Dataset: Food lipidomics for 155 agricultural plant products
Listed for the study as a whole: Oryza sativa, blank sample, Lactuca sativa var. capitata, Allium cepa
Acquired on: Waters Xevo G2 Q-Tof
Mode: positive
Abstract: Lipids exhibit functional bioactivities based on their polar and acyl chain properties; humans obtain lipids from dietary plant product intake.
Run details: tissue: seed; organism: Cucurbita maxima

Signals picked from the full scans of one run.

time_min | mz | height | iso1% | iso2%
0.57 | 461.3113 | 4.4e2 | - | -
0.57 | 156.0769 | 2.6e2 | - | -
0.57 | 130.0524 | 2.4e2 | - | -
0.58 | 172.1491 | 5.4e2 | - | -
0.58 | 301.1453 | 4.2e2 | - | -
0.58 | 123.0549 | 2.6e2 | - | -
0.58 | 198.0891 | 2.1e2 | - | -
0.59 | 327.0080 | 4.3e2 | - | -
0.60 | 254.2095 | 6.4e2 | - | -
0.60 | 195.1213 | 4.0e2 | - | -
0.60 | 197.0028 | 3.9e2 | - | -
0.60 | 151.0981 | 3.0e2 | - | -
0.60 | 182.9867 | 2.8e2 | - | -
0.60 | 185.1109 | 2.8e2 | - | -
0.61 | 188.9580 | 1.5e3 | - | -
0.61 | 221.1502 | 2.8e2 | - | -
0.63 | 275.2001 | 1.8e3 | - | -
0.63 | 333.1986 | 4.8e2 | - | -
0.63 | 256.1667 | 3.1e2 | - | -
0.63 | 155.1067 | 2.6e2 | - | -
0.64 | 279.1536 | 4.6e2 | - | -
0.64 | 194.1204 | 2.1e2 | - | -
0.66 | 241.1995 | 6.5e2 | - | -
0.66 | 187.1288 | 4.8e2 | - | -
0.66 | 496.3566 | 3.1e2 | - | -
0.66 | 149.0245 | 1.2e3 | - | -
0.66 | 251.1598 | 9.9e2 | - | -
0.66 | 215.0227 | 3.9e2 | - | -
0.66 | 461.3348 | 3.7e2 | - | -
0.66 | 193.1396 | 3.4e2 | - | -
0.66 | 349.1758 | 3.2e2 | - | -
0.67 | 267.1454 | 1.1e3 | - | -
0.67 | 103.9567 | 7.0e2 | - | -
0.67 | 462.3309 | 4.3e2 | - | -
0.67 | 157.0856 | 3.7e2 | - | -
0.68 | 103.9529 | 3.5e2 | - | -
0.68 | 155.9788 | 2.9e2 | - | -
0.69 | 213.1468 | 4.9e2 | - | -
0.69 | 151.0943 | 4.6e2 | - | -
0.69 | 196.9991 | 3.6e2 | - | -
0.69 | 496.3657 | 3.1e2 | - | -
0.69 | 219.1759 | 2.9e2 | - | -
0.69 | 229.1968 | 2.0e2 | - | -
0.70 | 391.2815 | 7.4e2 | - | -
0.70 | 330.2710 | 4.2e2 | - | -
0.70 | 125.0973 | 2.1e2 | - | -
0.71 | 391.2897 | 5.2e2 | - | -
0.71 | 257.1941 | 2.5e2 | - | -
0.71 | 333.1485 | 2.3e2 | - | -
0.72 | 239.1284 | 9.8e2 | - | -
0.72 | 195.1204 | 3.8e2 | - | -
0.72 | 239.1478 | 3.0e2 | - | -
0.73 | 188.9553 | 1.1e3 | - | -
0.73 | 295.2205 | 7.6e2 | - | -
0.73 | 119.0937 | 6.5e2 | - | -
0.73 | 121.0394 | 5.1e2 | - | -
0.73 | 203.1081 | 4.7e2 | - | -
0.73 | 163.1308 | 3.2e2 | - | -
0.74 | 287.2223 | 4.4e2 | - | -
0.74 | 107.0730 | 3.2e2 | - | -
0.74 | 314.2710 | 2.6e2 | - | -
0.74 | 115.0895 | 2.2e2 | - | -
0.75 | 256.2278 | 2.3e3 | - | -
0.75 | 228.1968 | 1.7e3 | - | -
0.75 | 288.2873 | 9.7e2 | - | -
0.75 | 257.2301 | 7.8e2 | - | -
0.75 | 293.2096 | 7.5e2 | - | -
0.75 | 235.1817 | 5.0e2 | - | -
0.75 | 223.1684 | 2.6e2 | - | -
0.76 | 172.1686 | 1.3e3 | - | -
0.76 | 251.1873 | 1.0e3 | - | -
0.76 | 330.2614 | 4.7e2 | - | -
0.76 | 193.1365 | 4.7e2 | - | -
0.77 | 279.1612 | 6.2e2 | - | -
0.77 | 278.2149 | 6.2e2 | - | -
0.77 | 171.1028 | 6.0e2 | - | -
0.77 | 219.1614 | 4.7e2 | - | -
0.77 | 231.1568 | 2.8e2 | - | -
0.77 | 113.0985 | 2.0e2 | - | -
0.78 | 241.2068 | 5.9e2 | - | -
0.78 | 228.0703 | 4.6e2 | - | -
0.78 | 333.1988 | 3.7e2 | - | -
0.78 | 155.9718 | 3.7e2 | - | -
0.78 | 229.2052 | 3.1e2 | - | -
0.78 | 129.1265 | 3.1e2 | - | -
0.79 | 218.1531 | 2.4e3 | - | -
0.79 | 227.0645 | 1.5e3 | - | -
0.79 | 267.1370 | 5.7e2 | - | -
0.79 | 235.1692 | 4.7e2 | - | -
0.79 | 181.1223 | 4.0e2 | - | -
0.79 | 234.0552 | 3.4e2 | - | -
0.79 | 335.2170 | 3.4e2 | - | -
0.79 | 193.1441 | 3.1e2 | - | -
0.79 | 172.9580 | 2.8e2 | - | -
0.79 | 103.1136 | 2.3e2 | - | -
0.79 | 130.1610 | 2.3e2 | - | -
0.79 | 173.1730 | 2.0e2 | - | -
0.79 | 167.0853 | 2.0e2 | - | -
0.80 | 317.1758 | 3.8e2 | - | -
0.80 | 163.1362 | 3.3e2 | - | -
